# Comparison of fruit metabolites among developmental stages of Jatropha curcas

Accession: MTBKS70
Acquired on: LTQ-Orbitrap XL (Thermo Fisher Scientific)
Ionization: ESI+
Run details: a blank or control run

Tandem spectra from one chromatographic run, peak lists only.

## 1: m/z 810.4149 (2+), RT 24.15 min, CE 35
666.1251 16
679.8953 47
680.5493 44
681.4771 7
722.7079 17
723.6069 5
727.7314 6
736.3430 92
737.1288 100
787.8746 19
788.6912 11
793.3394 9
801.7896 45
802.4741 10
994.4467 7
1065.4258 14
1066.4960 8
1164.3899 30
1165.4933 19
1166.4424 6
1221.4874 15
1222.4618 9

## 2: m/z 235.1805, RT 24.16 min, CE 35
86.0430 100
87.0736 6
151.1203 4
166.0335 25
167.0847 2
219.2003 3

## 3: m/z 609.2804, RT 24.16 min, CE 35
174.2155 3
195.0591 19
196.1160 5
236.1696 9
237.1721 4
337.1650 3
349.2526 3
365.2297 9
366.2587 13
368.2025 11
369.2347 9
397.2712 74
398.2523 100
435.4481 6
436.2413 10
437.2491 13
448.1896 77
449.2372 96
577.1982 9
578.3534 34
592.2897 9
593.3713 4

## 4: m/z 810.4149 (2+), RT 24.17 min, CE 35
665.9006 11
666.5041 10
679.8567 49
680.5190 43
681.4110 7
722.6843 23
723.5004 4
727.7018 5
736.3154 90
737.0889 100
788.1025 24
793.2192 6
793.9900 5
801.7610 24
994.3898 6
1065.4294 11
1066.4580 7
1164.3939 28
1165.4839 16
1166.5496 7
1221.4822 11
1222.5342 8

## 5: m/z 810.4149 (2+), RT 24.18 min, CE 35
665.8234 15
666.5798 11
680.0580 73
680.9377 13
681.5433 7
722.6871 24
728.1096 6
736.4040 100
737.0573 95
738.0422 9
788.0908 25
789.1624 9
793.5939 11
801.4056 7
802.1277 43
994.4544 7
1065.4705 13
1164.5300 33
1165.5642 19
1166.4583 9
1221.4928 11
1222.5840 11

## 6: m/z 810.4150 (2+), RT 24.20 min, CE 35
666.0181 26
679.8830 51
680.6232 47
722.6151 22
723.5851 7
727.9913 6
736.3985 100
737.0402 80
737.9821 10
788.0543 22
789.0602 7
794.0356 5
801.9457 21
994.4726 6
1065.4392 12
1066.4414 7
1164.5098 30
1165.4944 20
1166.5095 6
1221.5310 12
1222.5609 9
1223.5367 5

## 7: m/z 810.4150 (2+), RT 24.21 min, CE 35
308.2941 4
665.8317 8
666.6188 7
680.0714 47
681.0884 11
722.6009 11
723.5484 4
727.9547 4
736.5857 100
737.5339 22
787.7780 8
788.5865 10
793.1830 4
801.9600 33
994.3535 4
1065.4106 7
1066.4961 4
1164.4385 17
1165.4910 14
1166.5901 4
1221.4983 7
1222.5355 6

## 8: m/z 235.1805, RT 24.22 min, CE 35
86.0755 100
87.1219 6
151.1555 3
166.0699 23
218.9364 3

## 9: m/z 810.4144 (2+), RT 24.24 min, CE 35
666.1170 14
667.1579 3
679.8283 24
680.5084 33
722.3748 6
722.9916 8
727.8052 4
736.5792 100
737.5443 21
787.8209 9
788.6264 10
793.0949 7
794.0380 4
801.7326 13
994.4442 5
1065.5636 7
1066.4890 4
1164.4290 17
1165.4221 13
1166.3883 4
1221.5219 7
1222.5183 5

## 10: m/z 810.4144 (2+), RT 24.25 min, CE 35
666.0711 21
679.8553 52
680.7021 48
722.6017 19
727.7629 7
736.4204 100
737.0766 99
738.1151 8
788.1487 26
788.9005 7
793.1278 7
794.0736 8
801.8647 38
802.5387 14
994.3701 6
1065.4202 12
1066.5640 10
1164.4954 31
1165.5173 22
1166.5787 7
1221.5681 12
1222.5715 7

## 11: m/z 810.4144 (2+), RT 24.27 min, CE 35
456.2468 4
666.0834 19
680.0835 73
681.1472 11
722.6359 21
723.6243 5
728.3196 4
736.3980 100
737.1370 81
788.0654 26
789.0018 6
793.0748 7
793.9794 5
801.7711 23
994.4116 6
1065.3907 11
1066.4780 8
1164.4851 25
1165.5201 19
1166.4650 5
1221.4567 12
1222.5845 8

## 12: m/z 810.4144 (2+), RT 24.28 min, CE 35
666.0767 18
667.0484 5
680.0978 74
681.1403 14
722.3372 9
723.1077 15
727.7535 6
736.3237 100
736.9492 63
737.5987 31
788.1104 25
793.0763 8
794.0964 6
801.7531 37
802.5057 12
994.4702 6
1065.3855 13
1066.4091 6
1164.4487 28
1165.5135 20
1221.4501 13
1222.4688 7

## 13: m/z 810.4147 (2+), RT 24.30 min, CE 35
665.9078 13
666.5514 14
679.8693 57
680.5251 49
681.4059 7
722.4050 12
723.2015 14
727.7500 8
736.2646 100
736.9266 86
737.5549 32
787.8834 21
788.6268 13
793.1990 13
794.0549 7
801.7527 22
1065.4119 12
1164.4148 32
1165.5414 21
1166.6631 7
1221.5938 11
1222.5767 9

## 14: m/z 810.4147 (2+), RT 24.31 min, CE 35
456.2487 3
666.0615 11
680.0475 49
680.9084 10
722.3296 7
723.1304 7
728.6152 3
736.5970 100
737.5967 18
787.7750 7
788.5104 9
794.1636 4
801.7761 26
802.6909 7
994.3930 4
1065.4265 8
1066.3884 5
1164.4681 19
1165.4137 12
1166.4978 4
1221.5430 7
1222.4899 5

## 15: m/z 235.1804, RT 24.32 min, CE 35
86.0613 100
87.1000 6
151.0668 3
166.0493 23
167.0676 2
219.1712 2

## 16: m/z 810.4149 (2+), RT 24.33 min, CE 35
308.1088 3
665.8101 8
666.5844 8
680.0550 52
681.0428 9
722.5781 13
723.5547 4
728.0305 5
736.5997 100
737.5831 16
788.0620 15
789.2051 4
793.0280 3
793.7664 5
801.9321 16
994.3275 5
1065.4645 9
1164.4679 18
1165.5742 12
1166.5081 3
1221.4644 8
1222.6152 5

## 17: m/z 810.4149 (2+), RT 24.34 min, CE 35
666.0511 20
679.8593 48
680.4667 46
681.4969 8
722.6968 20
723.6009 6
727.6481 6
736.4118 100
737.0309 98
738.0114 10
788.1130 27
789.0262 7
793.3567 8
801.8367 42
802.5007 11
994.3715 7
1065.4678 13
1164.4330 29
1165.4888 18
1166.5396 8
1221.4950 11
1222.5366 9

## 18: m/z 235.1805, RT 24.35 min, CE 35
86.0431 100
151.0264 3
166.0777 24
167.1006 2
219.2071 3

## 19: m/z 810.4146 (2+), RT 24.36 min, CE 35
666.1129 19
680.0753 79
681.0279 17
722.3591 11
723.0273 16
727.8844 6
736.3295 100
737.0752 85
737.9835 7
787.7818 16
788.4780 15
793.0391 8
793.9883 7
801.7864 20
994.4728 5
1065.4556 13
1066.4558 7
1164.5375 28
1165.5156 18
1166.4768 5
1221.4534 11
1222.5842 8

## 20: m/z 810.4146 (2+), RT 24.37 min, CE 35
665.8513 11
666.5432 12
680.0685 70
681.0214 18
722.3579 10
723.1167 14
736.2852 84
737.0451 100
738.1249 9
787.8925 18
788.6076 14
794.0450 6
801.7803 38
802.5348 12
994.4398 7
1065.4374 13
1066.4146 6
1164.4495 30
1165.5353 17
1166.5312 6
1221.4589 12
1222.5865 8

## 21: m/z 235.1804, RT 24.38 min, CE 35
86.0584 100
87.0918 6
151.0510 3
166.0528 23
167.0957 2
219.2061 2

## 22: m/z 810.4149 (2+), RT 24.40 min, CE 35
456.1614 5
666.1250 20
679.8900 52
680.5459 36
681.5582 5
722.2949 8
722.9470 9
728.2165 6
736.2980 92
737.0137 100
737.9023 8
788.2047 24
793.6786 10
801.7144 26
994.3543 6
1065.3718 15
1066.4292 8
1164.4680 30
1165.4609 21
1166.4877 7
1221.5548 11
1222.5515 8

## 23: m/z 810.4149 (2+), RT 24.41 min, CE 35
665.9107 8
666.6463 6
679.7561 26
680.5558 33
681.6816 4
722.3070 6
722.9194 6
736.5612 100
737.5480 24
787.8344 9
788.6416 11
793.5888 5
801.8085 26
802.5103 7
994.4814 3
1065.4900 9
1066.4692 5
1164.5063 19
1165.4965 11
1166.5245 4
1221.5977 9
1222.5602 4

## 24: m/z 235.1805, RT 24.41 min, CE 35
86.0586 100
87.0414 6
151.1258 3
166.0853 22
219.1431 3

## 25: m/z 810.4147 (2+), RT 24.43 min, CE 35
308.1066 4
666.1045 21
680.0723 88
681.0751 12
722.6442 22
727.6122 6
736.3691 92
737.0606 100
738.0403 9
787.8276 14
788.6059 12
793.3833 8
794.1563 5
801.8449 25
994.3991 7
1065.3767 13
1066.4393 7
1164.4574 29
1165.4143 18
1166.5715 5
1221.5463 14
1222.5087 8

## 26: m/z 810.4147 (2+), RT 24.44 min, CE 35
666.0775 19
667.0278 5
680.0759 73
681.1205 17
722.6478 21
727.7255 5
736.3721 93
737.1335 100
788.1006 22
788.9151 8
793.1171 7
794.1277 8
801.4472 11
802.0818 42
994.3622 5
1065.4341 12
1066.5308 9
1164.5029 28
1165.5400 19
1166.4941 6
1221.4779 11
1222.5149 7

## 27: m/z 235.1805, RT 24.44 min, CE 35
86.0871 100
151.0232 3
166.0704 25
167.2176 2
219.1803 3

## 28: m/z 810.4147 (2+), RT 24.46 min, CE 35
308.1880 3
666.1775 12
667.0854 3
680.0439 49
681.0569 10
722.6744 12
727.7115 3
736.5834 100
737.5750 16
788.0546 15
789.0511 4
793.1451 7
794.1017 3
801.8994 13
994.3635 4
1065.4380 7
1066.4567 5
1164.4279 19
1165.5015 11
1166.4369 5
1221.4885 7
1222.6135 4

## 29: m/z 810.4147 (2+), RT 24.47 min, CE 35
666.0675 13
666.9467 3
680.0397 48
681.0423 12
722.6189 13
723.6618 4
736.6027 100
737.4502 20
738.0827 3
788.0453 18
789.0446 5
793.2681 5
794.1534 4
801.9147 33
994.3586 4
1065.4592 7
1066.4304 5
1164.4048 18
1165.5085 11
1166.5695 5
1221.4773 7
1222.5383 5

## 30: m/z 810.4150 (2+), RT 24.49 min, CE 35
666.1057 21
679.8077 47
680.4806 55
681.4741 6
722.5967 20
727.6639 6
736.3427 100
737.0518 87
738.0115 10
787.8848 18
788.5098 16
793.7224 14
801.4763 12
802.0862 15
994.4763 8
1065.4197 14
1066.4368 6
1164.4360 31
1165.4628 18
1166.5087 9
1221.4642 14
1222.5640 9

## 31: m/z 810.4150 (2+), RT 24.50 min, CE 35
666.1041 21
679.8196 42
680.5132 49
681.4917 8
722.6539 20
723.6230 6
727.7632 6
736.3506 92
737.1348 100
787.8409 14
788.5470 18
793.6050 10
801.7717 39
802.5565 11
994.4636 8
1065.4380 11
1066.4753 7
1164.4417 32
1165.5078 18
1166.4987 9
1221.4510 12
1222.5151 7

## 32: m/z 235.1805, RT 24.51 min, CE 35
86.0397 100
87.0845 6
151.1101 3
166.1297 24
167.0732 2
219.2588 3

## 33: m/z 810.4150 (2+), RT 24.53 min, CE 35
308.2409 5
666.1317 21
680.1161 79
681.0457 22
722.3925 13
723.0340 11
736.3405 100
737.0292 91
738.0576 12
787.8066 12
788.4794 22
793.5252 11
794.5107 6
801.7415 21
994.4831 6
1065.4689 14
1066.4850 10
1164.4858 32
1165.5070 19
1166.5481 5
1221.5487 13
1222.5537 9

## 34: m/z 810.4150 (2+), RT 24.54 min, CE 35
555.2626 3
666.0468 14
667.0500 3
679.6734 6
680.3497 54
722.5880 15
723.5708 4
736.6081 100
737.5411 23
787.8817 11
788.7028 9
793.2114 4
794.0421 4
801.9399 34
994.3970 5
1065.4680 8
1066.5973 4
1164.4771 22
1165.4731 11
1166.4844 4
1221.6312 8
1222.5791 6

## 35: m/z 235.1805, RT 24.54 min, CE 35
86.0552 100
87.0954 6
150.9656 3
166.0781 25
167.0856 3
219.1454 3

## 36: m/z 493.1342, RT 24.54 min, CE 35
331.0868 100

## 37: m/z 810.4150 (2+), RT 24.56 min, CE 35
665.8372 12
666.6480 11
680.0539 73
681.0333 16
722.6700 21
723.6448 5
727.9250 9
736.4509 100
737.2723 68
788.1340 25
793.2856 9
794.1951 5
801.4919 9
802.1180 17
994.3347 6
1065.4299 10
1066.4375 8
1164.4949 33
1165.5308 19
1166.5525 5
1221.4856 12
1222.6089 10

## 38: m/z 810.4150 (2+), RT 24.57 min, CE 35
665.8604 10
666.6141 13
680.0720 85
681.1909 19
722.7512 23
727.9595 8
736.3881 100
737.0570 96
738.0829 9
788.0826 25
789.0073 8
793.5508 10
801.3828 8
802.1315 47
994.3760 8
1065.4150 12
1066.5323 8
1164.4413 32
1165.5585 18
1166.5645 6
1221.5293 13
1222.5753 9

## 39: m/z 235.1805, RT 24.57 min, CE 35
86.0566 100
87.0509 5
151.1035 3
166.0244 21
219.0349 3

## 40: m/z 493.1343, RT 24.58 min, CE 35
331.1164 100

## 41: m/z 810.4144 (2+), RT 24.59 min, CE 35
308.2285 3
666.0883 11
679.8151 29
680.5224 29
722.6053 12
723.5303 5
728.0831 5
736.5804 100
737.5293 19
787.8146 12
788.6584 10
793.3395 3
794.0207 4
801.8507 16
994.4078 5
1065.3578 8
1066.4143 5
1164.4585 20
1165.5225 12
1166.5369 4
1221.4617 7
1222.5400 6

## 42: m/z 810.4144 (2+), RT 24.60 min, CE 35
308.2772 5
665.8382 10
666.5832 10
680.0633 81
681.0647 21
722.6942 17
727.7628 6
736.3437 87
737.0211 100
738.0089 10
788.0900 27
793.0494 8
794.0636 7
801.9294 49
994.3698 9
1065.4670 14
1066.5045 7
1164.4857 31
1165.4744 19
1166.4968 6
1221.4615 11
1222.6165 7

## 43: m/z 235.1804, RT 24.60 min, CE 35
86.0685 100
87.1143 5
151.0507 3
166.0635 23
219.0480 3

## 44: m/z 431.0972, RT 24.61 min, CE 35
299.2063 2
313.1082 2
327.1387 11
329.1164 7
345.1177 2
357.2155 3
369.1255 12
385.1245 4
387.1071 4
395.1144 12
413.0468 100

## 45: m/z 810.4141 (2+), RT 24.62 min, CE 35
308.1320 3
666.1602 14
680.0692 48
681.0225 9
722.6015 12
723.4105 2
727.7706 3
736.5767 100
737.5622 15
787.8044 10
788.6751 9
793.5544 7
801.7372 13
802.5935 2
994.4118 4
1065.4358 8
1066.4232 4
1164.4474 17
1165.5178 12
1166.4939 4
1221.4486 7
1222.5333 5

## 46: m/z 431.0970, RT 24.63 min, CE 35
299.1277 3
313.0768 2
327.0546 13
328.1017 4
329.1614 9
357.0882 4
367.1140 2
369.1004 12
370.1333 2
385.1046 4
387.1367 3
395.0922 12
413.1276 100
414.1359 21

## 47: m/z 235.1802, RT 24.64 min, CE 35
86.0620 100
87.0778 5
151.0169 3
166.0885 25
167.1700 3
219.0271 3

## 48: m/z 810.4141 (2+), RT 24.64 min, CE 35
308.2108 4
666.1816 16
680.1895 64
681.0519 13
722.4104 7
723.1120 12
736.3327 42
737.0333 100
737.9962 4
788.5150 19
793.5896 6
801.7938 31
802.4547 46
994.4038 5
1065.4446 9
1066.4615 9
1164.4944 20
1165.5004 21
1166.5559 6
1221.5435 7
1222.4902 8
1223.5439 4

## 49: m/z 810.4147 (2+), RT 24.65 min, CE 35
665.8074 5
666.4212 9
679.8536 30
680.5440 27
681.6081 3
722.5812 15
723.5718 3
736.5627 100
737.5155 21
788.0198 14
788.9187 4
793.2025 4
801.5449 5
802.1629 10
994.3550 4
1065.4098 8
1066.4603 5
1164.4351 20
1165.4371 12
1166.4885 4
1221.4468 8
1222.5228 6

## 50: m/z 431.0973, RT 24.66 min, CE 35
299.0845 3
312.9884 2
327.0771 12
328.2398 3
329.1718 9
357.0422 4
367.1104 3
369.0609 12
370.0746 2
385.1207 3
387.1078 4
395.1239 12
396.1125 3
413.0942 100
414.1057 19

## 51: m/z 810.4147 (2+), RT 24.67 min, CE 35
665.8359 5
666.5414 9
679.7980 26
680.5164 31
722.3150 7
723.1928 8
736.5697 100
737.4883 26
787.8161 8
788.5403 11
793.2122 4
793.8550 3
801.8399 26
802.5671 5
994.3809 5
1065.5083 9
1066.4590 3
1164.4751 19
1165.5598 13
1166.5520 3
1221.4362 6
1222.5024 5

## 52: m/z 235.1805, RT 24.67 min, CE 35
86.0580 57
87.0794 24
151.1685 11
166.0924 100
221.1190 4

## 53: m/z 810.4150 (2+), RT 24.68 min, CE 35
665.8409 8
666.5806 8
680.0487 52
681.0385 11
722.3325 8
722.9703 5
723.7029 3
727.8155 5
736.5536 100
737.5283 22
787.8362 11
788.5643 11
793.3395 6
801.9389 14
994.4131 4
1065.4027 8
1066.4011 6
1164.4277 20
1165.5637 12
1166.6467 3
1221.4996 9
1222.5325 6

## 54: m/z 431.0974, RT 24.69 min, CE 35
299.1062 3
327.0609 10
328.1381 3
329.1172 11
357.0393 4
367.1395 2
369.0829 11
385.1322 4
387.0775 4
395.1248 12
396.1402 3
413.0679 100
414.0996 22

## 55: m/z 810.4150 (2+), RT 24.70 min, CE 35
666.0754 19
667.0451 5
679.8702 46
680.5735 41
681.4982 8
722.6631 16
736.3572 90
737.1428 100
787.9019 16
788.6123 11
793.2068 6
794.0326 7
801.5835 14
802.2372 32
994.3726 7
1065.4307 10
1066.3719 10
1164.4818 27
1165.4225 16
1166.5070 7
1221.5042 14
1222.4674 7

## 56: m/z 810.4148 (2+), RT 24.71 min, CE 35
665.9468 8
666.6280 6
679.7364 27
680.5297 30
681.5446 4
722.6754 13
723.4660 3
736.5973 100
737.6245 19
787.8594 7
788.7952 8
793.2995 8
801.4069 3
802.0468 11
994.3628 4
1065.4360 10
1066.4757 4
1164.4714 19
1165.4722 12
1166.5598 4
1221.5613 8
1222.5601 5

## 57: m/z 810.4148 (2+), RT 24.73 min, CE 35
666.0968 17
679.8514 28
680.5546 37
722.6624 14
723.6541 3
727.7332 3
736.6484 100
737.5093 18
787.7085 5
788.4940 15
793.0923 4
794.0352 3
801.8104 42
802.5093 23
994.4517 4
1065.4672 8
1066.4924 6
1164.5193 17
1165.4852 16
1166.5054 4
1221.4717 6
1222.4919 7

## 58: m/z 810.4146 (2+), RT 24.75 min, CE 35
308.2248 3
666.1095 12
667.2245 2
679.8611 29
680.5621 26
681.5247 2
722.6268 14
723.5763 3
728.4197 3
736.5974 100
737.5648 13
788.0967 13
793.5595 6
801.7615 13
994.4817 4
1065.4995 8
1066.4539 4
1164.4197 18
1165.4683 10
1166.5068 4
1221.4128 7
1222.4720 5

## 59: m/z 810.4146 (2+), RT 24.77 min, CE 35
666.1412 13
666.8975 3
679.5732 4
680.2388 49
681.0932 10
722.3896 4
723.0992 11
736.7233 100
737.5139 21
788.6545 14
793.6920 5
802.1448 51
802.9813 8
994.3777 4
1065.4250 7
1066.3427 7
1164.4792 16
1165.5173 16
1166.5930 5
1221.5183 5
1222.5035 7
1223.5228 3

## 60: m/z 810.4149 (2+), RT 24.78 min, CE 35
665.8870 12
666.6225 10
679.7796 43
680.5844 51
722.6040 18
723.4901 6
727.6762 6
736.3889 100
737.1166 87
788.1093 23
789.2230 7
793.5467 11
801.8912 26
994.3845 7
1065.4355 11
1066.5022 7
1164.4159 31
1165.5081 16
1166.5424 8
1221.4827 13
1222.6333 8
1223.5349 4

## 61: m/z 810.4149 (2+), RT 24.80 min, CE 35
666.1382 14
679.8223 23
680.5670 38
722.3994 7
723.1607 9
727.7180 3
736.6281 100
737.4948 19
787.8408 5
788.5684 13
793.9404 4
801.8157 36
802.5292 27
994.4186 4
995.4262 3
1065.3938 8
1066.4365 6
1164.4951 18
1165.5164 14
1166.5503 5
1221.4783 7
1222.5986 6

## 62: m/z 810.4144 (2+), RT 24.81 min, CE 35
666.0558 13
680.0453 50
681.0464 12
722.6274 13
723.6594 3
727.9985 3
736.5761 100
737.5314 20
787.8318 9
788.4596 6
789.2397 4
793.2946 6
794.1218 3
801.8753 16
994.5156 4
1065.4420 6
1066.3864 5
1164.4406 18
1165.4606 11
1166.6249 3
1221.4951 8
1222.4725 5

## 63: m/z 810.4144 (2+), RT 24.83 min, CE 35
666.0883 14
680.1077 52
681.0029 13
722.6968 14
723.5878 4
727.8049 3
736.6380 100
737.5089 25
788.1871 15
789.1447 5
793.7760 6
802.0740 56
803.0243 6
994.3592 4
995.3947 4
1065.4153 7
1066.4741 5
1164.4773 18
1165.4803 16
1166.4409 6
1221.4519 7
1222.4927 8
